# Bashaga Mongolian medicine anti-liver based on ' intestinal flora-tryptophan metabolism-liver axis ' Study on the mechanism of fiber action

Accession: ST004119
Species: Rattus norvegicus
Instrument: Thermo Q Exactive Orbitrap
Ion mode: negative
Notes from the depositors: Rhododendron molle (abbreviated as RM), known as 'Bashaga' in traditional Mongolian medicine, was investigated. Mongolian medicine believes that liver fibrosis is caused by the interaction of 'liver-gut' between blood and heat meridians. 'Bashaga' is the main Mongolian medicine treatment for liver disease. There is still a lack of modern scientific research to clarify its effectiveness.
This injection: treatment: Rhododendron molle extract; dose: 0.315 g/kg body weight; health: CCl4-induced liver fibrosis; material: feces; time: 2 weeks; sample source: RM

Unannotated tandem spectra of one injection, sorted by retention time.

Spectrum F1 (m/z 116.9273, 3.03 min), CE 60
116.9271:16 100.9244:9 99.9243:100

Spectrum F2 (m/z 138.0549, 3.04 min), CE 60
135.5767:57 99.3085:61 92.3436:100 73.1472:60 51.5793:51

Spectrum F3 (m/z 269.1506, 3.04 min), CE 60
260.7981:19 260.1924:19 150.1349:20 133.8903:16 108.0440:19 96.9586:82 80.9636:39 79.9557:100

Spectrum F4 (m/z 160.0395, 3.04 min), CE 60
160.0397:9 131.0361:33 130.9427:6 61.9869:100

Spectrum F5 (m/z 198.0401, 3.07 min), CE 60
124.0390:2 83.0313:3 82.0283:100 81.0205:14

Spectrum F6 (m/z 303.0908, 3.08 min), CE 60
215.1806:4 187.1710:3 160.0389:15 99.9244:4 80.9637:100 79.9558:58 61.9869:4 59.0123:4 57.0413:3

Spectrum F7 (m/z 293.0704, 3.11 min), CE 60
149.8943:3 128.8291:3 93.0441:5 80.9637:100 79.9558:22 61.9868:4

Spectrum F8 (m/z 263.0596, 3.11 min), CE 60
238.0769:5 103.9188:6 96.9586:8 87.9240:6 80.9637:100 79.9558:50

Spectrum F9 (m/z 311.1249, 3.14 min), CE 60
250.8135:18 206.9874:23 183.0112:42 158.9943:18 119.0490:34 110.9181:16 108.0439:20 89.9255:13 80.0493:29 79.9557:100 55.0199:14 54.0710:14

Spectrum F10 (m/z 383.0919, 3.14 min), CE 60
228.1485:8 123.0319:7 81.1000:6 80.9636:100 79.9559:73 61.9867:11

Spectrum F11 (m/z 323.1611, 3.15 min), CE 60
149.0703:44 123.0551:79 122.0473:85 108.0441:11 108.0312:13 96.9587:46 80.9636:61 79.9559:100 61.9868:17

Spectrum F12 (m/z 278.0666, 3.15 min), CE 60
262.1586:10 232.1061:11 173.0469:14 144.0446:13 98.0751:10 96.9585:23 80.9636:61 79.9559:100

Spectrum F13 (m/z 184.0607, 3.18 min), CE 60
140.0702:17 124.0390:78 112.0395:66 100.8783:9 97.0156:70 94.0281:41 93.0326:9 84.0442:64 66.0333:13 59.0124:100

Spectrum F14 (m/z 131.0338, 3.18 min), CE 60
126.0741:49 120.6016:45 92.3413:93 90.0987:47 87.0435:100 82.8199:45 64.2102:39 57.3614:43

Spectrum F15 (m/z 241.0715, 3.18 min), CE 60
108.0204:3 103.9189:100 61.9869:23

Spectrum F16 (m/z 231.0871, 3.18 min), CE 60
99.9244:53 94.0648:54 85.0280:34 80.9637:54 79.9558:100 70.8791:21 59.0125:36

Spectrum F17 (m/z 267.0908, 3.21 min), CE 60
255.9017:8 244.9335:9 108.0185:9 96.9586:14 80.9637:62 79.9558:100 56.0873:9

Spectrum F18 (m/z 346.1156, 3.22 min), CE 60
329.3929:16 260.1034:16 216.1348:14 80.9635:100 79.9558:74 61.0555:14 57.8974:13

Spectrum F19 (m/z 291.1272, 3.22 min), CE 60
276.1792:1 103.1254:1 80.9637:100 79.9558:12

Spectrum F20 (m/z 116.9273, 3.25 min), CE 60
116.9272:16 100.9244:11 99.9243:100

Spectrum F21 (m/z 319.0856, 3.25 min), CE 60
266.0184:5 212.0139:4 96.9584:15 80.9637:100 79.9560:66 53.9089:4

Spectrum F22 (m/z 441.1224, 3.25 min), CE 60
419.3296:1 337.1469:1 80.9636:13 79.9559:100 76.1055:1 61.9869:3

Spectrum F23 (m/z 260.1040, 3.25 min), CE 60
198.5983:13 136.6837:15 136.2528:14 96.9584:23 92.3454:26 92.3394:22 80.9636:25 79.9558:100 56.1538:12 50.4841:13

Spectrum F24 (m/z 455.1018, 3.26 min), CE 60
375.7286:17 221.9726:15 218.2497:14 80.9639:100 79.9558:86

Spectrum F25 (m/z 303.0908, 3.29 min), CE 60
293.1490:2 229.9168:2 196.1330:2 160.0394:3 96.9587:3 95.1089:2 82.0051:2 80.9637:88 79.9559:100 59.0124:4 57.0330:3

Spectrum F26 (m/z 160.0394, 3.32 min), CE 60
160.0392:100 158.0236:2 157.1814:2 132.0447:12 131.0363:20 104.0491:9 89.0381:7 61.9868:9

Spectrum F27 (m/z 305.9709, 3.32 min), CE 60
215.9740:26 204.7620:2 162.0547:5 161.0428:4 160.0392:100 159.0316:5 144.0434:3 132.0440:4 131.0360:4 120.0441:3 119.0488:15 96.9584:10 89.0388:2 80.9638:52 79.9558:41

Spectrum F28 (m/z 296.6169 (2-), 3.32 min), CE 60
377.9600:2 280.3029:2 205.8499:2 183.2013:2 151.0023:3 124.0061:8 123.0074:2 107.4293:2 106.9797:3 96.9586:3 93.9715:3 92.3434:8 81.9517:2 80.9637:18 79.9558:100 74.7537:2 72.6158:2 58.2350:2 51.5678:2 50.9032:2

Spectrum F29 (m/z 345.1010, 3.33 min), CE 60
244.2472:5 96.9585:7 95.9507:33 80.9637:43 79.9559:100

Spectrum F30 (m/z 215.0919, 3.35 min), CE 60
144.0076:100 122.8926:29 79.9557:17 74.0990:12 61.9867:62 56.9496:11

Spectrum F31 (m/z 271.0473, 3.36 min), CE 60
249.0907:53 165.9770:55 123.0074:100 96.9589:82 79.9561:71 60.0592:56 51.0655:46

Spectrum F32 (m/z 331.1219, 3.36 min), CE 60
80.9637:100 79.9558:4

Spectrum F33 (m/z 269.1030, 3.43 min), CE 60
136.0520:51 127.9363:9 121.9056:9 121.0278:100 79.9557:13 59.0123:9

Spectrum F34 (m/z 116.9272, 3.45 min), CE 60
116.9271:22 100.9240:8 99.9243:100 92.3439:1

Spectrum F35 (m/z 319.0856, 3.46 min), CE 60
96.9586:12 83.0490:4 80.9637:100 79.9559:76 64.9733:5

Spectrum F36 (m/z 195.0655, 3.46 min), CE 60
135.0435:2 133.0644:3 125.8930:1 123.0436:8 116.0489:2 103.9187:18 93.0331:3 91.0535:2 82.0364:2 81.0330:100 79.9559:2 61.9868:3 59.0122:7

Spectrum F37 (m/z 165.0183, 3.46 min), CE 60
121.0280:100 77.0382:18 66.9900:16 61.9867:84

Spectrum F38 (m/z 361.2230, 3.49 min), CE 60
96.9586:11 90.1124:7 85.0280:6 83.0487:56 81.1031:7 81.0329:15 80.9636:100 79.9560:88 77.9180:7 73.1026:7 71.9386:6 71.0487:14 67.8847:6 61.9869:99 59.0123:9 57.0331:64 55.0173:6

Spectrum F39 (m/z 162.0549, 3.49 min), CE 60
162.0545:28 160.0397:100 152.0364:12 132.0442:21 118.0281:24 65.9971:11 61.9868:61

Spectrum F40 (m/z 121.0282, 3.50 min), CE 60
121.0281:100 99.3953:18 92.4337:19 92.3431:34 56.0859:19

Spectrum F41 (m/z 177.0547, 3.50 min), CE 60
133.0646:100 65.0380:64 53.0704:33

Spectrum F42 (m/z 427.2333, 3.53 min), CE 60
412.3423:20 173.0585:17 99.9247:17 96.9587:38 94.0189:16 87.9977:16 80.9636:92 79.9556:94 61.9867:100

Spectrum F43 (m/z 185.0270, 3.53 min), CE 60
185.0268:8 121.0645:11 120.9656:2 119.0490:3 79.9558:100

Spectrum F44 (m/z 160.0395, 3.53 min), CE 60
160.0390:100 158.0219:7 132.0446:12 131.0364:59 104.0490:11 61.9869:79

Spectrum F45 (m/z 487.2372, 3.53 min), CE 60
114.0364:5 113.1002:4 106.9790:7 80.9637:100 79.9557:24 61.9867:7

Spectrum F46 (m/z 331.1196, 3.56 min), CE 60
119.0488:7 98.0124:5 96.9585:8 95.9506:8 89.0050:4 81.0330:24 80.9637:100 79.9559:89 72.9388:4 59.0122:6

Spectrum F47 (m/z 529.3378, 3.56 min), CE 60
96.9585:19 80.9636:73 80.9238:9 79.9559:69 61.9869:100

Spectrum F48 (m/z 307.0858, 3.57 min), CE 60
96.9585:15 80.9636:100 79.9558:79 52.9103:3

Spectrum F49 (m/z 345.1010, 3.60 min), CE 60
303.7935:7 180.9208:5 175.0550:5 171.9368:5 119.0492:6 109.0277:6 106.8896:6 102.1375:5 96.9586:30 83.0483:7 81.0328:6 80.9638:96 79.9558:100 61.9868:9

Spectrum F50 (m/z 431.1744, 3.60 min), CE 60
130.1579:3 118.9397:4 96.9586:100 80.9636:14 79.9559:42 72.0190:2 61.9868:11

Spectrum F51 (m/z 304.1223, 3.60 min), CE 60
119.8776:7 107.0933:9 96.9585:36 96.9525:8 82.0646:45 80.9636:46 79.9559:69 73.0102:100 59.0124:9
